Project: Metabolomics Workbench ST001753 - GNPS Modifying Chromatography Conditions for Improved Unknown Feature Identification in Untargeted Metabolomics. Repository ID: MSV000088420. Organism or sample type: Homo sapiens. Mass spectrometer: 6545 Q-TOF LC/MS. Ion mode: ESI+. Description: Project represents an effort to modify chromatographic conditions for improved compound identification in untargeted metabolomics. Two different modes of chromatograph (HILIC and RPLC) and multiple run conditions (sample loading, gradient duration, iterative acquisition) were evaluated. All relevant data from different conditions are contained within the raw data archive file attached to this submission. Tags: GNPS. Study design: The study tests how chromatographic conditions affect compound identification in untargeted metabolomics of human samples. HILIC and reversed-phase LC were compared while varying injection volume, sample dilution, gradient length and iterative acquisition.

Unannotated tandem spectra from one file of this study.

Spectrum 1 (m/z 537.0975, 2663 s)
{"mz": [537.0953, 307.0508, 185.0945, 253.0344, 309.0167, 167.0858, 431.1343, 519.1251, 254.0428, 308.0565], "I": [1.00, 0.71, 0.66, 0.31, 0.17, 0.08, 0.07, 0.06, 0.05, 0.05]}

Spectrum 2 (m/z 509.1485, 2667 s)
{"mz": [235.0622, 279.0519, 465.1565, 236.0645, 509.1468, 191.0708, 163.0407, 491.1320, 280.0519, 449.1232], "I": [1.00, 0.31, 0.19, 0.05, 0.02, 0.02, 0.02, 0.02, 0.01, 0.01]}

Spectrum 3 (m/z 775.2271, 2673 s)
{"mz": [535.1243, 517.1130, 429.1322, 473.1226, 536.1266, 491.1329, 518.1146, 251.0346, 516.1113, 534.1240], "I": [1.00, 0.49, 0.11, 0.10, 0.10, 0.08, 0.07, 0.04, 0.04, 0.02]}

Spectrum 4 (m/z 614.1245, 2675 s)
{"mz": [374.0219, 137.0136, 259.9976, 263.0869, 375.0233, 206.0337], "I": [1.00, 0.24, 0.12, 0.09, 0.05, 0.02]}

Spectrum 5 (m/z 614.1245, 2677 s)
{"mz": [374.0219, 137.0142, 259.9968, 263.0861, 375.0241, 206.0344, 234.0135, 104.1073, 598.2750, 356.0062], "I": [1.00, 0.25, 0.12, 0.10, 0.07, 0.02, 0.02, 0.01, 0.01, 0.01]}

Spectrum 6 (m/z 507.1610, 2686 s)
{"mz": [193.9191, 113.9635, 345.1501, 425.1052, 154.9897, 234.9453, 161.9701, 346.1500, 133.1002, 393.1556], "I": [1.00, 0.81, 0.79, 0.45, 0.23, 0.22, 0.09, 0.06, 0.05, 0.04]}

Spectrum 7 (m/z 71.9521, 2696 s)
{"mz": [71.9523, 44.0505, 55.0542, 57.0578, 42.0339, 56.0510, 55.9556, 55.9339, 40.1148, 56.1708], "I": [1.00, 0.64, 0.28, 0.24, 0.15, 0.07, 0.06, 0.05, 0.02, 0.01]}

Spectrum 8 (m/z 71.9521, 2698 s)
{"mz": [71.9523, 44.0501, 57.0580, 42.0347, 56.0494, 55.9343, 70.0663, 44.0126, 55.0541, 40.0325], "I": [1.00, 0.78, 0.52, 0.32, 0.30, 0.19, 0.12, 0.09, 0.06, 0.04]}

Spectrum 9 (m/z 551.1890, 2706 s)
{"mz": [193.9194, 451.1265, 281.2230, 469.1325, 113.9640, 154.9883, 234.9454, 255.2087, 371.1656, 433.1092], "I": [1.00, 0.76, 0.72, 0.54, 0.42, 0.31, 0.30, 0.27, 0.16, 0.15]}

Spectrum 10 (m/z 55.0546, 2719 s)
{"mz": [53.9396, 54.9372, 54.0000, 53.9720], "I": [1.00, 0.20, 0.03, 0.02]}

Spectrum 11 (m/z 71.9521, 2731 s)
{"mz": [71.9517, 44.0502, 57.0581, 55.0547, 56.0497, 42.0340, 43.0185, 55.9341, 44.0130, 44.2260], "I": [1.00, 0.63, 0.37, 0.31, 0.30, 0.17, 0.11, 0.11, 0.08, 0.04]}

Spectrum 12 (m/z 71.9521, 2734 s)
{"mz": [71.9518, 44.0501, 42.0341, 57.0577, 55.0544, 55.9338, 55.9553, 56.0499, 57.3660, 44.1528], "I": [1.00, 0.58, 0.34, 0.32, 0.15, 0.14, 0.05, 0.04, 0.02, 0.01]}

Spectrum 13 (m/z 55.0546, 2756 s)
{"mz": [54.9373, 54.9457, 53.9394], "I": [1.00, 0.52, 0.21]}

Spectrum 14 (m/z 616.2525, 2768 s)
{"mz": [616.2497, 599.2507, 299.1374, 302.1182, 301.1168, 313.1184, 598.2387, 583.2520, 468.2173, 285.1265], "I": [1.00, 0.82, 0.78, 0.33, 0.20, 0.19, 0.19, 0.18, 0.16, 0.15]}

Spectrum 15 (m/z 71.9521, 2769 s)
{"mz": [71.9521, 57.0580, 44.0498, 42.0353, 55.0545, 55.9351, 53.0393, 55.9563, 43.0195, 40.2970], "I": [1.00, 0.84, 0.58, 0.49, 0.28, 0.19, 0.16, 0.11, 0.08, 0.02]}

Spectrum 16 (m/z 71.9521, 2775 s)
{"mz": [44.0500, 71.9520, 56.0504, 57.0579, 42.0342, 55.9343, 55.9568, 55.0535, 41.0381, 44.0764], "I": [1.00, 0.91, 0.36, 0.31, 0.25, 0.23, 0.12, 0.06, 0.05, 0.02]}

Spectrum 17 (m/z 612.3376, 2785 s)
{"mz": [612.3370, 436.3038, 85.0277, 581.2411, 71.0503, 437.3093, 107.0841, 155.0784, 173.1310, 79.0546], "I": [1.00, 0.41, 0.11, 0.08, 0.05, 0.04, 0.02, 0.02, 0.02, 0.02]}

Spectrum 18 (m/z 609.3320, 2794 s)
{"mz": [303.1690, 180.1004, 484.2405, 304.1718, 347.1614, 317.1484, 181.1036, 472.2400, 111.0784, 384.6544], "I": [1.00, 0.41, 0.14, 0.07, 0.04, 0.04, 0.03, 0.02, 0.02, 0.02]}

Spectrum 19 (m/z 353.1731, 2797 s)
{"mz": [353.1707, 109.1009, 72.0805, 111.0808, 181.0831, 163.0681, 135.0809, 167.0847, 279.1559, 307.2061], "I": [1.00, 0.12, 0.11, 0.11, 0.11, 0.10, 0.10, 0.10, 0.09, 0.09]}

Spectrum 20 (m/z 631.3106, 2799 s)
{"mz": [329.1467, 631.3080, 325.1492, 86.0957, 327.1320, 299.1410, 494.2227, 342.1263, 167.1172, 326.1560], "I": [1.00, 0.75, 0.18, 0.17, 0.11, 0.10, 0.10, 0.09, 0.09, 0.09]}

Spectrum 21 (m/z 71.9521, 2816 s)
{"mz": [71.9516, 57.0577, 44.0510, 56.0497, 42.0337, 55.9566, 55.9350, 55.0551, 53.9375, 56.1729], "I": [1.00, 0.43, 0.42, 0.35, 0.22, 0.15, 0.10, 0.03, 0.02, 0.02]}

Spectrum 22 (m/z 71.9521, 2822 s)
{"mz": [71.9517, 44.0497, 57.0580, 56.0493, 55.0532, 42.0342, 55.9554, 55.9327, 43.0426, 43.0189], "I": [1.00, 0.53, 0.39, 0.14, 0.10, 0.08, 0.07, 0.07, 0.06, 0.05]}

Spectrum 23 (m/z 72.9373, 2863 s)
{"mz": [55.9254, 44.0416, 57.0480, 45.0263, 44.9885, 55.0440, 42.0337, 45.0071, 56.0400, 42.0121], "I": [1.00, 0.11, 0.08, 0.08, 0.07, 0.03, 0.03, 0.02, 0.02, 0.01]}

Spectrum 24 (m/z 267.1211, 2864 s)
{"mz": [69.0239, 121.0527, 93.0586, 57.0243, 83.0387, 61.0188, 85.0177, 43.0097, 91.0283, 81.0226], "I": [1.00, 0.91, 0.50, 0.46, 0.38, 0.32, 0.31, 0.21, 0.20, 0.14]}

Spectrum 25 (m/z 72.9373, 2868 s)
{"mz": [55.9298, 57.0524, 44.0458, 58.0545, 55.0486, 44.0084, 45.2229, 42.0302, 56.4450], "I": [1.00, 0.22, 0.05, 0.05, 0.04, 0.04, 0.03, 0.03, 0.02]}

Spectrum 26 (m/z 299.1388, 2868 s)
{"mz": [271.1362, 284.1082, 257.1199, 240.1177, 225.0936, 239.1096, 212.1239, 226.1022, 254.1105, 198.1097], "I": [1.00, 0.31, 0.21, 0.20, 0.19, 0.18, 0.18, 0.13, 0.12, 0.11]}

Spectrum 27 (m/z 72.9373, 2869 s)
{"mz": [72.9348, 55.9327, 55.0532, 57.0556, 42.0335, 44.0480, 44.9951, 56.0475, 53.0379, 43.0168], "I": [1.00, 0.78, 0.12, 0.08, 0.07, 0.07, 0.07, 0.06, 0.06, 0.04]}

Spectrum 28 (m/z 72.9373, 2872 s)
{"mz": [55.9341, 72.9365, 44.0499, 42.0338, 55.0543, 57.0579, 44.9975, 43.0174, 56.0494, 58.0219], "I": [1.00, 0.93, 0.11, 0.10, 0.05, 0.05, 0.04, 0.02, 0.02, 0.02]}

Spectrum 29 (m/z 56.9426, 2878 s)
{"mz": [56.9423, 41.0269], "I": [1.00, 0.10]}

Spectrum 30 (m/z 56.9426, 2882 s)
{"mz": [55.9347, 56.9410, 56.0495, 56.9652, 57.0530, 55.9744], "I": [1.00, 0.26, 0.24, 0.17, 0.02, 0.01]}

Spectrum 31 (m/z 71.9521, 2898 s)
{"mz": [44.0499, 71.9521, 57.0571, 55.0551, 56.0508, 55.9343, 42.0334, 44.1651, 44.0802], "I": [1.00, 0.72, 0.23, 0.21, 0.17, 0.17, 0.17, 0.01, 0.01]}

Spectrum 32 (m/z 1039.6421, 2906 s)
{"mz": [1039.6370, 795.4590, 908.5472, 989.4691, 989.8746, 989.6612, 855.5173, 777.4481, 990.0731, 397.2064], "I": [1.00, 0.10, 0.07, 0.06, 0.06, 0.05, 0.04, 0.04, 0.03, 0.02]}

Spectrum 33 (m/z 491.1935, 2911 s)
{"mz": [409.1329, 177.9477, 136.9215, 315.1758, 112.0750, 410.1344, 230.0875, 164.1085, 113.0777, 255.2085], "I": [1.00, 0.77, 0.51, 0.23, 0.14, 0.12, 0.10, 0.07, 0.06, 0.05]}

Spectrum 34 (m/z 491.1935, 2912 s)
{"mz": [409.1340, 177.9473, 136.9208, 112.0758, 315.1752, 255.2064, 230.0880, 410.1353, 314.1697, 98.0657], "I": [1.00, 0.78, 0.47, 0.26, 0.17, 0.09, 0.08, 0.07, 0.06, 0.04]}

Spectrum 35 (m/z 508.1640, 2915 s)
{"mz": [193.9184, 346.1523, 113.9629, 426.1102, 194.9211, 154.9891, 427.1057, 234.9447, 345.1471, 195.9178], "I": [1.00, 0.41, 0.35, 0.29, 0.26, 0.23, 0.19, 0.17, 0.16, 0.15]}

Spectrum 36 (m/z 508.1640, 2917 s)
{"mz": [193.9198, 113.9640, 426.1091, 346.1541, 154.9882, 194.9222, 234.9446, 195.9195, 114.9668, 236.9436], "I": [1.00, 0.70, 0.60, 0.47, 0.40, 0.37, 0.32, 0.22, 0.19, 0.17]}

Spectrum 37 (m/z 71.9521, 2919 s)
{"mz": [57.0579, 44.0503, 71.9523, 55.0544, 55.9358, 42.0353, 43.0546, 56.0492, 44.3382, 55.9570], "I": [1.00, 0.61, 0.51, 0.49, 0.18, 0.16, 0.15, 0.09, 0.05, 0.02]}

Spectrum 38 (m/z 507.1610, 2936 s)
{"mz": [193.9192, 345.1484, 113.9638, 425.1071, 154.9893, 234.9445, 393.1548, 346.1555, 426.1121, 467.0963], "I": [1.00, 0.50, 0.47, 0.35, 0.27, 0.23, 0.05, 0.04, 0.04, 0.04]}

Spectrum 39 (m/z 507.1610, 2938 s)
{"mz": [193.9192, 345.1488, 113.9630, 154.9891, 425.1046, 234.9448, 202.9951, 72.9374, 437.7338, 393.1624], "I": [1.00, 0.48, 0.46, 0.38, 0.37, 0.30, 0.07, 0.05, 0.04, 0.03]}

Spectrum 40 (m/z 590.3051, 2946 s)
{"mz": [590.3036, 465.2206, 466.2276, 464.2159, 467.2283, 347.1957, 422.2372, 572.3005, 525.0720, 299.1391], "I": [1.00, 0.56, 0.19, 0.16, 0.04, 0.04, 0.03, 0.03, 0.03, 0.03]}

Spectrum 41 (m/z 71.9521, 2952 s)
{"mz": [44.0502, 71.9526, 57.0583, 55.0543, 42.0346, 56.0501, 55.9349, 55.9563, 53.9651, 44.0217], "I": [1.00, 0.47, 0.37, 0.31, 0.22, 0.21, 0.15, 0.09, 0.07, 0.06]}

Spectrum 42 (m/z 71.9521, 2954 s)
{"mz": [71.9521, 44.0499, 57.0582, 55.0549, 42.0353, 55.9567, 55.9340, 44.2280, 43.0536, 40.6490], "I": [1.00, 0.76, 0.33, 0.27, 0.18, 0.09, 0.08, 0.08, 0.07, 0.05]}

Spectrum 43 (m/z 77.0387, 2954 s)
{"mz": [51.0232, 46.9873, 45.9784, 51.0503], "I": [1.00, 0.22, 0.06, 0.03]}

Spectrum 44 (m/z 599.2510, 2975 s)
{"mz": [599.2554, 581.2368, 313.1513, 582.2556, 285.1224, 313.1183, 297.1231, 301.1545, 299.1398, 315.1724], "I": [1.00, 0.41, 0.27, 0.23, 0.18, 0.14, 0.10, 0.08, 0.08, 0.04]}

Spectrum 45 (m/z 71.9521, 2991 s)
{"mz": [71.9521, 44.0505, 57.0578, 56.0500, 55.0554, 42.0348, 55.9345, 55.9577, 44.0175, 43.0539], "I": [1.00, 0.51, 0.21, 0.15, 0.15, 0.15, 0.10, 0.06, 0.05, 0.03]}

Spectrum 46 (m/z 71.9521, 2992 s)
{"mz": [71.9519, 57.0572, 44.0501, 56.0500, 42.0341, 55.0546, 43.0191, 55.9551, 55.9341, 42.0711], "I": [1.00, 0.46, 0.33, 0.27, 0.19, 0.16, 0.10, 0.08, 0.07, 0.02]}

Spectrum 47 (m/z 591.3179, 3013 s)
{"mz": [591.3136, 466.2308, 299.1344, 467.2305, 555.2233, 349.2502, 319.1831, 465.2155, 260.1532, 397.2697], "I": [1.00, 0.59, 0.11, 0.08, 0.04, 0.04, 0.03, 0.03, 0.03, 0.03]}

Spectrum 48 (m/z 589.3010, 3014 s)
{"mz": [464.2164, 589.2975, 465.2189, 297.1210, 278.2464, 169.1192, 413.2670, 441.2618, 432.7089, 295.1047], "I": [1.00, 0.65, 0.12, 0.08, 0.07, 0.05, 0.04, 0.04, 0.04, 0.03]}

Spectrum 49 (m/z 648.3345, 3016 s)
{"mz": [648.3345, 472.3015, 454.2849, 473.3040, 457.6733, 291.1297, 159.0262, 156.9841, 630.2504, 357.1855], "I": [1.00, 0.57, 0.08, 0.06, 0.04, 0.04, 0.03, 0.02, 0.02, 0.02]}

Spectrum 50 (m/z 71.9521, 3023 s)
{"mz": [71.9517, 44.0500, 57.0578, 55.9347, 55.9568, 55.0547, 53.0409, 56.0513, 42.0342, 44.0129], "I": [1.00, 0.94, 0.72, 0.29, 0.23, 0.15, 0.12, 0.10, 0.09, 0.09]}

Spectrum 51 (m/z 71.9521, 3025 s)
{"mz": [71.9519, 55.0546, 44.0501, 57.0582, 56.0504, 42.0338, 55.9567, 55.9357, 43.0348, 55.0764], "I": [1.00, 0.69, 0.48, 0.38, 0.30, 0.24, 0.20, 0.12, 0.05, 0.04]}

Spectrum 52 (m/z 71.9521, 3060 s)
{"mz": [44.0500, 71.9516, 57.0582, 55.0540, 56.0491, 42.0352, 55.9342, 41.0377, 44.4339, 44.0750], "I": [1.00, 0.79, 0.40, 0.27, 0.19, 0.18, 0.12, 0.05, 0.04, 0.02]}

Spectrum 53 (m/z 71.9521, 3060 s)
{"mz": [44.0504, 71.9524, 55.0543, 57.0564, 55.9338, 42.0352, 55.9552, 56.0483, 44.3223, 44.0818], "I": [1.00, 0.78, 0.23, 0.14, 0.08, 0.04, 0.03, 0.02, 0.02, 0.01]}

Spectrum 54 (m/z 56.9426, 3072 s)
{"mz": [56.9427, 41.0392, 54.9370, 42.0350], "I": [1.00, 0.12, 0.06, 0.02]}

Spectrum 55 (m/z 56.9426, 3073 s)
{"mz": [56.9425, 41.0382, 42.0333, 42.4896], "I": [1.00, 0.09, 0.09, 0.03]}

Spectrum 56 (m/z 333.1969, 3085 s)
{"mz": [107.0858, 95.0856, 99.0799, 247.0968, 43.0182, 105.0695, 93.0698, 109.1012, 120.9655, 157.1023], "I": [1.00, 0.94, 0.90, 0.90, 0.89, 0.88, 0.86, 0.83, 0.76, 0.66]}

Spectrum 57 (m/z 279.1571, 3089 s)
{"mz": [123.0803, 261.1409, 225.0339, 243.1724, 162.1278, 120.0795, 191.1058, 134.9855, 126.9456, 131.0855], "I": [1.00, 0.88, 0.86, 0.73, 0.72, 0.70, 0.68, 0.64, 0.61, 0.60]}

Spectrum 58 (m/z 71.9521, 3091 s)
{"mz": [71.9522, 44.0500, 42.0342, 57.0571, 56.0499, 55.0544, 53.9671, 55.9341, 44.0135, 43.9516], "I": [1.00, 0.79, 0.77, 0.48, 0.25, 0.23, 0.11, 0.09, 0.09, 0.05]}

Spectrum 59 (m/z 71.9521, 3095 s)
{"mz": [44.0502, 57.0576, 71.9523, 42.0338, 55.0540, 56.0515, 53.0392, 54.0331, 55.9336, 55.9570], "I": [1.00, 0.69, 0.55, 0.31, 0.29, 0.22, 0.06, 0.04, 0.04, 0.02]}

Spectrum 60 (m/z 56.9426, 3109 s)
{"mz": [56.9430, 41.0261, 41.0488], "I": [1.00, 0.17, 0.02]}
